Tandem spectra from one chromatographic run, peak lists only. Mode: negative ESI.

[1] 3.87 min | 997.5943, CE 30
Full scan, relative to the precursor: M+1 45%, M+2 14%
136.9947:25,541.1631:75,769.3770:208,787.3980:271,997.5922:999

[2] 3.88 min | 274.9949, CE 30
59.0164:639,98.9904:620,159.0116:524,256.9819:999

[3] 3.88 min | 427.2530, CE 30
59.0164:999,61.9920:614

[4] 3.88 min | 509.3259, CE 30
78.9634:133,421.2690:102,422.2710:999

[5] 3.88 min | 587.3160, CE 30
136.9938:362,543.3270:720,569.0599:246,587.3234:999

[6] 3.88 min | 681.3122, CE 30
337.0188:240,355.0266:200,599.3110:300,599.3395:160,621.2935:999,621.3231:41

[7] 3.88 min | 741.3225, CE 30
565.2584:254,621.2847:999,681.2960:419,681.3169:837

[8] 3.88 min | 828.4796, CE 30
136.9890:26,798.5002:47,828.4842:999

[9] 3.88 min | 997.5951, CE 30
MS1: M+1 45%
769.3665:219,797.4153:74,828.4825:76,997.5895:999

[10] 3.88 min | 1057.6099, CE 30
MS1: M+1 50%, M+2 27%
741.3333:56,769.3649:23,997.5928:999,997.6521:52,997.6948:77

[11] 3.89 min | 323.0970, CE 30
59.0164:999

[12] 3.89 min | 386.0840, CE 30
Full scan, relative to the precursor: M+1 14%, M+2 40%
59.0136:563,61.9858:192,61.9917:342,71.0125:412,89.0242:999,101.0220:218,107.0371:112,113.0250:231,119.0319:415,161.0474:103,174.9895:431,179.0582:218,275.0754:360

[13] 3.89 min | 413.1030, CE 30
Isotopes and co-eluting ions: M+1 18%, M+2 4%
61.9885:999,89.0205:22

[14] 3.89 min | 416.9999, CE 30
61.9879:208,61.9945:208,356.9762:999

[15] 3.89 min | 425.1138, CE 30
61.9882:145,201.0217:999

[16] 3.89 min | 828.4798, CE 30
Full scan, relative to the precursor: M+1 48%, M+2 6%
768.4536:18,798.4213:12,828.4890:999

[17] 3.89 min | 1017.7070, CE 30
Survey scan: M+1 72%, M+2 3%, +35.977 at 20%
828.4744:131,1017.7148:999

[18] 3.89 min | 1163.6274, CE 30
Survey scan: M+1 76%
136.9938:25,1163.6387:999

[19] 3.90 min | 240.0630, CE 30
41.9998:575,59.0136:361,60.0191:201,61.9903:999,72.0168:56,117.9344:142,143.0805:157,161.9596:250,224.0286:490

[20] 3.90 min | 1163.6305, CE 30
136.9923:16,597.2957:13,1163.6271:999

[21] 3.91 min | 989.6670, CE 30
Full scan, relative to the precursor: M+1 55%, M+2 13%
136.9931:188,971.6531:999

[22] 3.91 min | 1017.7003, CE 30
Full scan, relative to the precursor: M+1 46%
1017.7100:999,1017.7750:50

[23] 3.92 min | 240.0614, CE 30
41.9977:162,59.0132:128,60.0145:259,61.9903:263,72.0176:213,222.9791:561,223.1423:374,223.7680:999,226.2751:126,227.2160:629

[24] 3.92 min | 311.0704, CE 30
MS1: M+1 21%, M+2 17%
59.0152:999,61.9939:546,168.0124:450

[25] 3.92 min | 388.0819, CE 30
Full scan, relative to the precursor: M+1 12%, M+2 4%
59.0164:406,61.9876:499,119.0288:115,224.0168:632,284.0510:534,358.2194:999

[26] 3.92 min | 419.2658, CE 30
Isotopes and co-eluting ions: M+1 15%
59.0149:675,140.0102:416,258.9580:849,358.9714:999

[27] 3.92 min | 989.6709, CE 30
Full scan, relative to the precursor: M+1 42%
971.6772:12,989.6808:999

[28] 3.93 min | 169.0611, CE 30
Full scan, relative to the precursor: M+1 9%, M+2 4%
59.0161:377,79.9603:329,88.0394:805,96.9636:999,97.0296:527

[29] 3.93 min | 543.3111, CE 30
61.9901:13,112.0376:35,141.0157:20,303.0179:86,400.9685:165,437.3296:138,479.2523:210,513.3032:508,543.3135:999

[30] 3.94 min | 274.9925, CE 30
42.0006:168,59.0150:546,61.9883:237,98.9928:171,117.0053:256,158.9585:163,159.0099:326,196.9637:544,214.9621:474,214.9772:379,230.9557:196,238.9733:999,256.9809:207,256.9973:207

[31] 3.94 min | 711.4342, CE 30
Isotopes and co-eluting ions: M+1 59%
709.1936:18,711.4398:999

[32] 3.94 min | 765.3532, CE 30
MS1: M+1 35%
307.1933:730,397.1240:161,397.1442:40,415.1404:999,687.3163:106,705.3160:232,705.3432:874,711.4489:107

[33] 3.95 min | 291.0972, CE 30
59.0158:999,127.0559:916,254.9609:389

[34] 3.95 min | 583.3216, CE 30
359.0247:159,565.4003:999

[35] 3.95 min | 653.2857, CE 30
571.2883:999

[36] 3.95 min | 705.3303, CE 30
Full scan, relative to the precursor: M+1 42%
171.0638:162,235.0836:114,307.1925:999,397.1236:395,415.1322:76,415.1513:556

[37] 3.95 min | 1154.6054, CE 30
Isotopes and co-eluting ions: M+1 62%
96.9600:26,1154.6157:999

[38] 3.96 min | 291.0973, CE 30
59.0153:206,109.0431:154,119.0504:117,127.0522:999,130.9992:154,132.9904:279,141.0650:160,156.9800:151,190.9252:148,212.9369:372,228.8653:163,230.9452:408,254.9554:600,272.9584:665

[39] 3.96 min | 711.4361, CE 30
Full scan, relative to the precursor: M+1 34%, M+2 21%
411.2211:9,711.4437:999

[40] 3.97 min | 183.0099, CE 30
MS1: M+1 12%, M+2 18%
42.0015:207,109.0155:999,137.0226:373

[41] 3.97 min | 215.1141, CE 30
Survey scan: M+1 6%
41.9996:999,59.0111:677,61.9874:867,112.0867:466

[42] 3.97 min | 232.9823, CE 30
61.9929:316,136.9380:704,154.9447:999,196.9672:563

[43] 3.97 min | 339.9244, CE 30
61.9903:36,248.9770:999

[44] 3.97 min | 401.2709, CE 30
73.0403:98,74.0252:224,143.1216:156,169.0995:142,186.1243:235,187.1147:93,208.1337:120,256.2023:284,300.1889:154,313.2286:175,357.2194:999,371.1843:60,371.1958:141,371.2263:60

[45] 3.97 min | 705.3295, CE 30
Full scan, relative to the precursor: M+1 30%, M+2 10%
289.1804:143,307.1896:884,397.1392:586,415.1469:999

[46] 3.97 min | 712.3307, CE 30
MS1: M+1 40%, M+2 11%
711.3874:9,712.3336:999,712.3800:36,712.4344:184

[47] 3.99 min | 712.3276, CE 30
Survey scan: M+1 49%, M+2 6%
668.2975:12,682.4053:7,712.3295:999

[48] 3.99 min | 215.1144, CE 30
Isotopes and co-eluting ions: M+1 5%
41.9965:999

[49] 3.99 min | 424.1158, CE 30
275.1104:999,303.7708:750,424.1189:532

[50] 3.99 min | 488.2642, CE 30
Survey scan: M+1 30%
444.2437:238,488.2581:999

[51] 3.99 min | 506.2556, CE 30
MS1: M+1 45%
107.0226:107,124.0034:172,129.0974:59,180.0623:623,212.0608:75,235.1503:79,315.1331:275,376.1606:400,462.2348:999,506.2600:929

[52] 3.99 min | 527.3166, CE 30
127.0471:67,186.1242:171,510.2960:54,527.3164:999

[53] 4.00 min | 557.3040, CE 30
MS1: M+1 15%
377.2391:66,513.3040:128,557.3085:999

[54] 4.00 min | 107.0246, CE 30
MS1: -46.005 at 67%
44.9982:999

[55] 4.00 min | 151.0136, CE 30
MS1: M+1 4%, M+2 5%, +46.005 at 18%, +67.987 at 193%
50.0012:118,52.0179:175,52.0228:362,57.9749:191,59.0145:999,61.9855:515,108.0179:435,132.9232:280

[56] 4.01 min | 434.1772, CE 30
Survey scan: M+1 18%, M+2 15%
135.0193:84,169.1151:48,170.0845:31,170.0966:24,173.0994:40,195.0791:51,212.1107:40,242.1295:48,267.1042:88,309.1327:999,371.2267:96,373.9650:47

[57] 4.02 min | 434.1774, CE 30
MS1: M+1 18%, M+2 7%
61.9884:69,116.0720:62,135.0227:85,170.0920:179,173.1012:115,186.0879:56,195.0916:67,212.1159:263,242.1161:56,256.1045:96,265.1348:67,267.1074:93,309.1311:999,371.2289:204

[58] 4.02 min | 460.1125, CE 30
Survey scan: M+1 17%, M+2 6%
96.9580:38,159.0090:7,173.0106:58,174.0224:8,215.1456:13,298.9950:10,316.9908:10,370.0877:17,370.1066:17,389.2068:6,460.1109:999

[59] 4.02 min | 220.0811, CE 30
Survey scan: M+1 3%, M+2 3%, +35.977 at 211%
59.0159:999

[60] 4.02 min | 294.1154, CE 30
61.9887:999

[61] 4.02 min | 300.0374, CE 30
61.9868:454,96.9580:379,96.9656:284,300.0356:999

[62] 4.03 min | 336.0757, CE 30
112.9821:164,113.0194:164,167.0417:999

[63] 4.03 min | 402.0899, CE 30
61.9878:999,61.9937:182,74.0283:199,155.0813:144,315.9721:410

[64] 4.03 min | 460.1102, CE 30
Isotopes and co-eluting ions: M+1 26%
96.9573:60,173.0056:111,370.0808:47,460.1095:999

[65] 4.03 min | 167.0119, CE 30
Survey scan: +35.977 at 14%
80.9641:874,80.9708:999

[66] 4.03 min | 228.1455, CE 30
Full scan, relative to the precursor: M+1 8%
59.0139:999

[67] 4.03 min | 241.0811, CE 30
59.0165:999,114.9694:996,158.9612:469

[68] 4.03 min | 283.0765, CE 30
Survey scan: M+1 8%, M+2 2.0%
61.9886:999

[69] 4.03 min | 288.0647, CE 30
41.9997:41,59.0125:999,61.9867:148,97.0404:201,125.0362:70,139.0468:204,141.0366:75,154.0589:39,198.0475:310

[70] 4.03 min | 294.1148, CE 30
61.9883:999

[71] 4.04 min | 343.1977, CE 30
59.0141:250,116.0735:117,157.0368:272,201.0241:999

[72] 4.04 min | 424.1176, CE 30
101.9976:46,146.0825:165,275.1084:999,275.1582:113,309.0895:579,309.1039:80

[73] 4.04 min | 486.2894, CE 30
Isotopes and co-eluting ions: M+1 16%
130.0847:136,201.0242:101,265.1336:97,265.1486:582,442.2668:401,486.2893:999

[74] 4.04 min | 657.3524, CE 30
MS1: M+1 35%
61.9884:999,594.3604:549,657.3577:51

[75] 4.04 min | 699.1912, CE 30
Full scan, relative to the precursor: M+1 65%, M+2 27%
492.1755:920,493.1758:526,493.2097:351,519.1716:810,551.1978:464,580.1478:999,595.1779:193

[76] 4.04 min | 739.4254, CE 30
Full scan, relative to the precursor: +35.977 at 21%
739.4122:176,739.4403:999

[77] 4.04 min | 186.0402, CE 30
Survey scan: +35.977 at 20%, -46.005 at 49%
80.0496:999

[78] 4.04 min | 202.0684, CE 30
59.0141:999,59.8349:21,60.0176:45,114.0468:48

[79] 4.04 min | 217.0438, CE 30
59.0139:999,112.9897:32,156.9804:137

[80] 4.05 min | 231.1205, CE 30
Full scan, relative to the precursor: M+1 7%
60.9943:82,61.9894:999,130.0840:48

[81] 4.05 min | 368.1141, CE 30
87.0088:582,129.0227:57,147.0301:999

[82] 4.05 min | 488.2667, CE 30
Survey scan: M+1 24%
174.0847:398,267.1493:370,400.2205:603,400.2440:502,444.2188:318,444.2438:847,444.2597:212,488.2611:999

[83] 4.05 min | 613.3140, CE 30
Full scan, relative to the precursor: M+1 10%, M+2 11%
569.2987:39,613.3162:999

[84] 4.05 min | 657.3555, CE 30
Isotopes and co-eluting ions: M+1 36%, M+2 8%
61.9887:999,411.2843:37,594.3415:105,594.3657:232,657.3514:70

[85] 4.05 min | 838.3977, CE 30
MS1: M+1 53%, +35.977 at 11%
794.3685:105,838.4023:999

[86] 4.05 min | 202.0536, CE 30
59.0138:999,60.0185:32,61.9895:45

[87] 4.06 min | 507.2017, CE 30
59.0155:302,107.0264:204,171.0719:258,171.0797:773,286.1675:999,292.1330:336

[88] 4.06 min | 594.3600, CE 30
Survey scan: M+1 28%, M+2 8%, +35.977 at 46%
182.0870:18,283.1760:22,312.1862:23,314.2214:19,354.2459:20,369.2207:46,369.2551:31,411.2703:234,426.2544:66,426.2758:27,440.2841:17,550.3654:31,550.3778:19,594.3589:999

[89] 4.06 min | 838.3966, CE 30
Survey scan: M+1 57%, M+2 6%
794.3329:14,794.3820:110,838.4037:999

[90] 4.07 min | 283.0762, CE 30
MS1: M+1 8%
61.9887:999

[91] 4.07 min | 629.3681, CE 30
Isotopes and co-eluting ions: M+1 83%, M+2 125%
61.9856:139,408.1398:358,527.2894:102,629.3651:999

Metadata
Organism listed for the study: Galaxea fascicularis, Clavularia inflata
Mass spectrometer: ABI Sciex 6600 TripleTOF
Sample: material: whole coral holobiont; time: 72 h; method: HILIC, negative mode; treatment: heat stress (33 °C); chromatography: HILIC; ACQUITY UPLC BEH Amide (100 x 2.1mm,1.7um)
Title: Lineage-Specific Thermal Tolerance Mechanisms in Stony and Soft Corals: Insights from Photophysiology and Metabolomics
